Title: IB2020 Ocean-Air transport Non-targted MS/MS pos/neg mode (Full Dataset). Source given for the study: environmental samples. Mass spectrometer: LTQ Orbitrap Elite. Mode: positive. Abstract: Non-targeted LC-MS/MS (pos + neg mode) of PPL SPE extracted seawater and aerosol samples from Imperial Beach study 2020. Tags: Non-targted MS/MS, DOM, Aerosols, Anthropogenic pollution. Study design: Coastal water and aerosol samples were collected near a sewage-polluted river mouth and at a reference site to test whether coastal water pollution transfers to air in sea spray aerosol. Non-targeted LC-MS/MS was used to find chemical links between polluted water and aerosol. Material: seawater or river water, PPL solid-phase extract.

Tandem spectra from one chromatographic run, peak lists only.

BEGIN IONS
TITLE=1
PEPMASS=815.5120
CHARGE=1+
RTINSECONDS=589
54.0389 5
65.9647 6
71.9509 6
104.1063 11
184.0722 10
511.5201 7
683.0438 7
815.5093 999
END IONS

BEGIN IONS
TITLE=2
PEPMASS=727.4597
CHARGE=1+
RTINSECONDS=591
727.4569 999
END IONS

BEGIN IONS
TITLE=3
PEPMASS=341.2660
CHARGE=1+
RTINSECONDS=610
309.1845 6
341.2653 999
END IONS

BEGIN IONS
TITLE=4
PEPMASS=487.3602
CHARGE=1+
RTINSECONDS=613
95.0854 941
109.1007 999
END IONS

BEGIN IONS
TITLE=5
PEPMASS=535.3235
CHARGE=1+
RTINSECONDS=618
534.2808 713
535.3249 999
END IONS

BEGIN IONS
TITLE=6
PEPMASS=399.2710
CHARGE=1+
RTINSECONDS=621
95.0849 6
117.0538 7
134.0707 8
311.2942 12
367.2641 16
368.2212 5
368.2648 6
381.2790 7
399.2660 999
END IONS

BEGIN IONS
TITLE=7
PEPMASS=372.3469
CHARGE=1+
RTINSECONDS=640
371.1277 101
371.2997 13
372.1348 999
372.3596 20
END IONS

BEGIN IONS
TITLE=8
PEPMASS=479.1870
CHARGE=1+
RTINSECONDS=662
191.0359 190
260.1061 335
261.1136 254
274.1216 575
275.1291 225
316.1684 173
451.1643 396
456.1694 291
474.1800 999
479.1882 132
END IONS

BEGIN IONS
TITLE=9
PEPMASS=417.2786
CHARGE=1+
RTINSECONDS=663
109.1007 131
221.0954 605
315.1716 132
346.1916 168
385.2487 216
389.1737 151
399.3224 92
402.1815 179
403.1891 270
417.2725 999
END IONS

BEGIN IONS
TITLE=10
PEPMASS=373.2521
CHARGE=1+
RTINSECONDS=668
95.0850 57
109.1004 55
123.1159 38
137.1314 42
179.1425 40
281.1881 44
289.1567 52
355.2922 43
357.2200 59
373.2488 999
END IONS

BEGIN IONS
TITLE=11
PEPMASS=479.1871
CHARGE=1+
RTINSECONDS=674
191.0359 170
246.0906 243
260.1062 503
261.1138 265
274.1218 492
275.1300 175
316.1686 230
451.1644 569
456.1699 256
474.1805 999
END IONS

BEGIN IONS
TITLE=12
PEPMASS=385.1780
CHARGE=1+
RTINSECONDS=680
95.0851 9
109.1008 6
121.1009 6
123.1165 6
147.1172 6
149.1324 6
187.1479 7
367.2983 16
367.3349 9
385.1793 999
END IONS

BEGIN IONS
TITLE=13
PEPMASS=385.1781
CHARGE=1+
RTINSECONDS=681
81.0694 6
95.0848 7
109.1007 8
121.1005 9
123.1162 5
159.1160 6
353.2472 6
367.2976 7
367.3356 11
385.1786 999
END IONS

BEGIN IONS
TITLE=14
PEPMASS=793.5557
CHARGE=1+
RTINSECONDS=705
279.0592 526
323.0852 861
337.2707 137
367.1113 487
381.2954 92
399.3063 662
443.3325 795
479.2737 118
487.3582 438
793.5529 999
END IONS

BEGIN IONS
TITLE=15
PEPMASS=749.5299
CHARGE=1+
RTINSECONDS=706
279.0591 524
323.0848 647
355.2798 276
385.1763 363
386.1800 278
387.1748 272
399.3061 852
443.3321 730
479.2715 178
749.5254 999
END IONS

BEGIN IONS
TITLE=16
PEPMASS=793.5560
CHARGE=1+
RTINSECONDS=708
279.0590 636
323.0852 999
337.2696 138
367.1109 524
399.3063 840
443.3321 868
479.2734 137
487.3580 567
523.2972 137
793.5530 992
END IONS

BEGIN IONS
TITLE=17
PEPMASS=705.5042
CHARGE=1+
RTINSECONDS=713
235.0326 144
279.0590 490
337.2693 98
355.2801 643
399.3061 983
435.2456 243
443.3335 106
479.2724 167
523.2971 122
705.4969 999
END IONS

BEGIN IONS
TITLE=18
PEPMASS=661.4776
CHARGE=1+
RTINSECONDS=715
146.9817 29
235.0327 65
355.2808 413
391.2212 29
399.3059 79
421.2665 169
435.2430 103
479.2722 202
574.4431 82
661.4742 999
END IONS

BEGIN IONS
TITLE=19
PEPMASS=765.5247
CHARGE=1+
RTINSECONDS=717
279.0593 306
323.0852 764
323.2543 297
367.1110 487
367.2806 353
385.2908 872
411.3055 214
429.3165 999
473.3427 837
765.5235 996
END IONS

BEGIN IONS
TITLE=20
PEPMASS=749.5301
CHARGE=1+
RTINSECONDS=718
279.0593 427
323.0852 647
355.2802 270
385.1764 519
386.1795 383
387.1760 401
399.3061 716
443.3320 627
479.2728 185
749.5252 999
END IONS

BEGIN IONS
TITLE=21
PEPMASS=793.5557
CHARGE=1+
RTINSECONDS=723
279.0587 656
323.0848 999
337.2703 147
355.2796 142
367.1107 616
381.2940 138
399.3057 810
443.3317 892
479.2714 176
487.3577 643
END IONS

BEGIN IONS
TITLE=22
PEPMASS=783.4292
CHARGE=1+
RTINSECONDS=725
270.9844 92
273.1781 85
288.9936 21
329.0258 44
555.2175 999
556.2204 162
783.4247 424
END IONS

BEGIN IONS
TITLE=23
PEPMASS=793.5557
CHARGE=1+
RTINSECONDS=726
279.0591 616
323.0849 999
337.2692 140
355.2793 101
367.1108 568
381.2951 103
399.3061 844
443.3322 846
487.3581 538
523.2963 110
END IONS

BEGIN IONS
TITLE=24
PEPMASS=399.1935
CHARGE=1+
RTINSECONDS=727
199.0714 6
399.1924 999
END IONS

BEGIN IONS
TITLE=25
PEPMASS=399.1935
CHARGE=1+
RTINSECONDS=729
199.0721 6
399.1924 999
END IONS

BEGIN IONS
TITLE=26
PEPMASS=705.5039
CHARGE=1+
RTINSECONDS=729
235.0330 95
279.0590 391
337.2693 77
355.2801 460
399.3058 804
435.2459 187
443.3308 83
479.2711 132
523.2983 99
705.4974 999
END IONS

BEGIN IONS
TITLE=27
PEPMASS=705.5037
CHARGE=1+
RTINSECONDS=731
235.0329 162
279.0593 519
337.2696 94
355.2801 553
399.3060 999
435.2452 228
443.3347 91
479.2708 141
523.2974 110
705.4977 913
END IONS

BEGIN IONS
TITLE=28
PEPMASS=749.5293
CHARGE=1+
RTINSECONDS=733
235.0328 111
279.0593 395
323.0850 568
337.2694 91
355.2801 237
399.3062 658
443.3320 543
479.2729 155
495.2901 266
749.5238 999
END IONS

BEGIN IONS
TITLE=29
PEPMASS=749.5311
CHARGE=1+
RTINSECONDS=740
235.0332 91
279.0591 373
323.0851 494
337.2701 89
355.2802 219
367.1110 89
399.3060 612
443.3320 522
479.2726 140
749.5242 999
END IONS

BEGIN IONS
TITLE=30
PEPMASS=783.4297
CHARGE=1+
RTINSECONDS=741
270.9849 105
273.1793 85
288.9956 27
329.0267 56
555.2188 999
556.2219 159
783.4269 448
END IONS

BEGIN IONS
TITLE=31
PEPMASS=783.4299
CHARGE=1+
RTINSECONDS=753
227.1990 45
270.9848 107
273.1793 102
285.2427 20
288.9960 22
329.0270 53
453.2782 21
555.2187 999
783.4288 486
END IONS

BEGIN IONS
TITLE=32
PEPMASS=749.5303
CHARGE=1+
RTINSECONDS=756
235.0336 93
279.0587 377
323.0847 589
337.2693 99
355.2793 265
367.1123 95
399.3062 674
443.3321 588
479.2722 160
749.5260 999
END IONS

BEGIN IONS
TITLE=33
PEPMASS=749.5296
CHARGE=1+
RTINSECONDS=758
235.0334 93
279.0585 396
323.0849 549
355.2793 263
367.1131 92
399.3056 709
443.3316 539
473.3380 98
479.2706 176
749.5261 999
END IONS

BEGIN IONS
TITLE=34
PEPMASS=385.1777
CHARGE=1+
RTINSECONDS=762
256.9825 7
309.1282 5
324.3230 8
385.1767 999
END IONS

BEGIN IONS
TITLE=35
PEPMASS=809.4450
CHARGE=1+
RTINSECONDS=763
270.9849 220
273.1796 104
299.1944 121
323.0846 134
329.0271 124
473.3431 124
517.3686 110
555.2178 999
581.2336 879
809.4382 808
END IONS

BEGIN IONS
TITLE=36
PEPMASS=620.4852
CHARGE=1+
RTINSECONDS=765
334.2337 71
348.2489 206
349.2530 12
362.2646 418
363.2683 32
620.4839 999
END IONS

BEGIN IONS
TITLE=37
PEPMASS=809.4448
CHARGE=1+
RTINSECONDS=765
270.9844 219
273.1784 103
299.1939 127
323.0847 111
329.0267 118
429.3161 117
517.3688 122
555.2180 999
581.2338 854
809.4385 846
END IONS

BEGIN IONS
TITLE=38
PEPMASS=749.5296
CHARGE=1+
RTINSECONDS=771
235.0316 112
279.0587 385
323.0850 558
355.2809 250
399.3056 677
435.2438 95
443.3315 589
473.3396 89
479.2696 143
749.5243 999
END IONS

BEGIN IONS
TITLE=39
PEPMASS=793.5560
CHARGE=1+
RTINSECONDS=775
279.0591 522
323.0849 810
337.2690 139
355.2809 164
367.1115 418
399.3065 773
443.3311 683
479.2704 114
487.3577 505
793.5533 999
END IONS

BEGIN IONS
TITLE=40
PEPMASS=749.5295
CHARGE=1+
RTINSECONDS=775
279.0589 444
323.0848 607
337.2693 114
355.2800 330
399.3056 810
435.2447 111
443.3318 584
473.3454 106
479.2712 213
749.5272 999
END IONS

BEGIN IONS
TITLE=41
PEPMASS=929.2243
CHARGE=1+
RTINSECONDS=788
171.9650 54
227.1989 127
315.1201 58
326.7686 54
337.3092 155
609.9476 56
623.3579 58
776.6055 58
810.4162 55
929.2208 999
END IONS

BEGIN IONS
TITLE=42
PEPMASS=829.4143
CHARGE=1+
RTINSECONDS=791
270.9850 91
273.1800 36
319.1634 104
329.0266 114
453.2746 22
555.2183 999
601.2025 158
829.4112 264
END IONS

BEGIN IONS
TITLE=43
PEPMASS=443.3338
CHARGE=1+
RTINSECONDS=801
80.9479 9
385.1764 111
443.3380 999
END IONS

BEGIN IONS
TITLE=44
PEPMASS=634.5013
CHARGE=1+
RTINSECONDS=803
53.0551 12
199.1211 9
243.3005 9
348.2491 447
362.2645 288
386.2950 16
634.5008 999
END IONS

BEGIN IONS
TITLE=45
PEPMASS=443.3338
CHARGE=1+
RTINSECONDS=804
385.1765 106
443.3378 999
END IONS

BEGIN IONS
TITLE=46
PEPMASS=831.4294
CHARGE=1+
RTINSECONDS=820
270.9847 276
273.1788 106
288.9956 50
321.1783 135
329.0264 154
555.2182 999
556.2216 273
603.2180 678
604.2213 210
831.4212 530
END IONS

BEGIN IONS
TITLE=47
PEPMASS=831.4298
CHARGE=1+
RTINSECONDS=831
270.9837 145
273.1786 92
285.2414 57
288.9937 38
321.1768 92
329.0249 106
555.2175 999
556.2142 42
603.2171 663
604.2092 32
END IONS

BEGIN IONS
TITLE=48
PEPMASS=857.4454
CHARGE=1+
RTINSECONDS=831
270.9849 132
273.1766 45
288.9950 29
329.0251 78
347.1938 97
555.2176 999
581.2284 32
629.2326 205
857.4393 489
END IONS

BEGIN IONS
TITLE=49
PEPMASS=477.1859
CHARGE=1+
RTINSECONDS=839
411.1254 126
413.1430 66
429.1347 45
431.1522 274
434.1454 32
436.1576 46
449.1626 999
454.1677 331
472.1785 310
477.1840 121
END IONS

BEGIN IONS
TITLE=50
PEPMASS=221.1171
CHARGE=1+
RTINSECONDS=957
147.1167 53
161.0591 58
161.0957 109
165.0538 221
175.1111 95
175.1477 51
179.1060 229
193.1208 66
203.1055 111
221.1147 999
END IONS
